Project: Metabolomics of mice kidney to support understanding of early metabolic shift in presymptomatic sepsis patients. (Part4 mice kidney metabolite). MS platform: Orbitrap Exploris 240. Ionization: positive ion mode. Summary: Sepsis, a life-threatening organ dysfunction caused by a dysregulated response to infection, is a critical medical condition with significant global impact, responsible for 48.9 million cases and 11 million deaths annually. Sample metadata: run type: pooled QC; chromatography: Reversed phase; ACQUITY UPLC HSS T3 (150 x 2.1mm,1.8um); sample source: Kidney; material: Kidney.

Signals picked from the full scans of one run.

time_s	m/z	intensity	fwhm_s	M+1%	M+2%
415	530.356	1.3e6	3	-	-
415	652.828	1.2e6	3	72	-
415	331.163	9.0e5	3	-	-
415	696.435	5.6e5	3	-	-
415	72.081	4.8e5	3	-	-
415	753.907	4.1e5	9	-	-
415	283.142	4.0e5	4	-	-
415	783.965	3.9e5	3	-	-
415	819.830	3.5e5	7	-	-
415	826.440	3.3e5	7	-	-
415	348.723	3.2e5	3	-	-
415	722.421	2.9e5	5	-	-
415	875.477	2.6e5	7	-	-
415	234.134	2.5e5	3	-	-
415	879.235	2.3e5	4	-	-
416	602.304	1.8e6	3	64	-
416	619.328	1.5e6	3	44	-
416	784.753	1.4e6	3	116	-
416	628.367	1.4e6	3	-	-
416	686.722	1.4e6	3	98	-
416	650.349	1.3e6	3	-	-
416	764.398	6.4e5	3	-	-
416	825.768	5.9e5	2	-	-
416	842.631	5.8e5	2	-	-
416	407.229	5.4e5	5	-	-
416	656.354	4.9e5	3	-	-
416	717.151	4.9e5	3	-	-
416	716.900	4.6e5	2	113	-
416	754.159	4.2e5	5	-	-
416	578.376	3.8e5	4	-	-
416	374.229	3.2e5	4	-	-
416	431.250	3.0e5	7	-	-
416	842.201	2.4e5	3	-	-
417	619.578	9.3e5	3	40	-
417	276.181	9.1e5	3	-	-
417	572.330	8.9e5	3	-	-
417	537.293	8.8e5	3	74	-
417	639.364	7.5e5	3	111	-
417	342.239	7.3e5	3	-	-
417	747.607	6.5e5	3	-	-
417	877.730	5.6e5	3	72	-
417	766.926	5.6e5	3	-	-
417	702.186	5.0e5	3	-	-
417	842.831	4.7e5	3	-	-
417	741.079	4.5e5	3	-	-
417	685.138	4.2e5	3	-	-
417	360.213	3.7e5	4	-	-
417	731.726	2.9e5	3	-	-
417	734.657	2.5e5	3	-	-
417	435.260	1.2e6	3	25	-
417	343.165	1.1e6	4	-	-
417	829.896	7.0e5	3	99	-
417	740.747	6.8e5	3	-	-
417	702.585	5.0e5	3	-	-
417	227.175	4.8e5	3	-	-
417	379.249	4.7e5	3	-	-
417	613.742	4.6e5	3	-	-
417	457.243	4.5e5	3	-	-
417	673.849	4.1e5	3	-	-
417	767.178	3.9e5	3	-	-
417	734.910	3.5e5	4	-	-
417	723.410	2.9e5	3	-	-
418	794.378	1.1e6	4	103	-
418	498.804	3.2e5	5	78	-
418	728.780	3.2e5	3	135	-
418	394.234	3.0e5	3	-	-
418	453.344	2.9e5	3	-	-
418	115.075	2.8e5	3	-	-
419	301.153	8.7e5	5	-	-
419	451.256	6.9e5	3	-	-
419	180.102	6.1e5	3	-	-
419	933.405	5.8e5	4	-	-
419	760.401	5.7e5	3	-	-
419	391.177	5.5e5	3	-	-
419	473.237	5.1e5	3	-	-
419	380.218	5.0e5	3	-	-
419	589.983	4.2e5	3	97	-
419	547.088	4.0e5	3	-	-
419	163.977	3.9e5	5	-	-
419	933.231	3.4e5	3	-	-
419	933.290	3.0e5	3	-	-
419	835.125	2.9e5	5	-	-
419	408.251	2.7e5	7	-	-
419	529.922	2.4e5	3	95	-
419	119.959	2.2e5	3	-	-
419	311.142	8.8e5	3	-	-
419	437.241	8.6e5	3	-	-
419	459.222	8.5e5	3	-	-
419	569.378	7.9e5	3	57	-
419	401.262	7.0e5	3	-	-
419	719.426	6.3e5	3	66	-
419	346.234	4.7e5	7	-	-
419	735.412	3.1e5	4	-	-
419	738.879	2.6e5	3	-	-
419	500.262	2.2e5	3	-	-
420	763.326	1.9e6	3	-	-
420	826.769	1.9e6	3	-	-
420	763.402	1.5e6	3	-	-
420	827.102	1.4e6	3	-	-
420	826.687	1.1e6	3	145	-
420	213.160	1.1e6	3	-	-
420	763.172	1.1e6	3	-	-
420	320.207	1.0e6	3	-	-
420	902.111	1.0e6	3	-	-
420	763.634	9.9e5	2	-	-
420	827.185	9.6e5	3	-	-
420	902.020	9.4e5	3	-	-
420	901.928	9.3e5	3	-	-
420	901.837	8.0e5	3	-	-
420	709.017	7.2e5	3	-	-
420	902.201	7.1e5	3	-	-
420	708.946	6.8e5	3	-	-
420	901.748	6.8e5	3	-	-
420	827.269	5.6e5	3	-	-
420	902.291	5.3e5	3	-	-
420	708.804	4.6e5	3	-	-
420	557.283	3.8e5	3	77	-
420	826.519	3.6e5	3	-	-
420	141.091	3.3e5	7	-	-
420	831.596	3.0e5	5	-	-
421	826.852	1.9e6	3	-	-
421	763.249	1.4e6	3	-	-
421	763.556	1.2e6	3	-	-
421	763.479	1.1e6	3	-	-
421	708.873	1.0e6	3	-	-
421	174.112	7.6e5	3	-	-
421	423.275	7.4e5	3	-	-
421	763.095	7.4e5	3	-	-
421	76.039	6.6e5	3	-	-
421	826.603	6.1e5	3	-	-
421	708.731	5.4e5	3	-	-
421	324.190	5.4e5	3	-	-
421	709.088	4.6e5	4	-	-
421	779.397	4.1e5	4	-	-
421	902.380	3.8e5	3	-	-
421	724.400	2.9e5	3	-	-
421	828.763	2.8e5	3	-	-
421	514.372	2.6e5	4	-	-
421	413.183	1.1e6	2	-	-
421	627.551	1.1e6	4	-	-
421	391.201	1.0e6	2	-	-
421	772.383	9.9e5	3	91	-
421	390.740	9.8e5	2	-	-
421	113.060	7.5e5	3	-	-
421	627.751	6.7e5	3	-	-
421	227.212	6.6e5	3	-	-
421	340.163	4.2e5	3	-	-
421	761.021	3.5e5	3	-	-
421	728.084	3.5e5	3	-	-
421	589.324	3.4e5	6	-	-
421	317.125	3.2e5	5	-	-
421	789.429	3.1e5	6	-	-
421	789.182	3.0e5	3	-	-
422	627.150	2.0e6	3	-	-
422	783.435	1.9e6	4	144	-
422	627.350	1.8e6	4	-	-
422	823.937	1.8e6	3	53	-
422	736.865	1.7e6	3	67	-
422	626.949	1.2e6	4	-	-
422	823.687	1.1e6	3	154	-
422	659.551	5.9e5	3	-	-
422	659.351	5.9e5	3	-	-
422	522.792	5.4e5	3	65	-
422	747.420	4.0e5	4	-	-
422	522.625	3.7e5	3	113	-
422	914.492	3.4e5	3	-	-
423	630.153	1.6e6	4	-	-
423	779.434	1.6e6	3	-	-
423	786.938	1.4e6	3	143	-
423	629.752	1.1e6	3	-	-
423	299.140	1.1e6	3	-	-
423	630.354	1.0e6	3	-	-
423	364.223	1.0e6	3	-	-
423	445.288	8.3e5	3	44	-
423	662.823	8.2e5	3	-	-
423	762.413	5.1e5	4	82	-
423	525.295	4.9e5	3	-	-
423	659.752	4.9e5	3	-	-
423	386.205	4.2e5	3	-	-
423	441.308	3.7e5	3	-	-
423	801.397	3.0e5	4	-	-
423	524.961	2.9e5	3	-	-
423	636.091	2.7e5	3	-	-
423	786.092	2.6e5	3	-	-
423	398.208	2.6e5	3	-	-
423	212.176	2.5e5	3	-	-
423	967.267	1.4e6	3	80	-
423	967.518	1.2e6	3	-	-
423	774.416	9.9e5	3	-	-
423	774.215	9.9e5	3	-	-
423	203.121	9.7e5	3	-	-
423	774.014	8.5e5	3	-	-
423	111.117	6.3e5	3	-	-
423	967.016	5.7e5	3	-	-
423	968.018	5.6e5	3	-	-
423	630.554	4.8e5	3	-	-
423	741.413	4.8e5	3	-	-
423	773.815	4.0e5	3	-	-
423	525.128	3.7e5	3	-	-
423	158.118	2.2e5	3	-	-
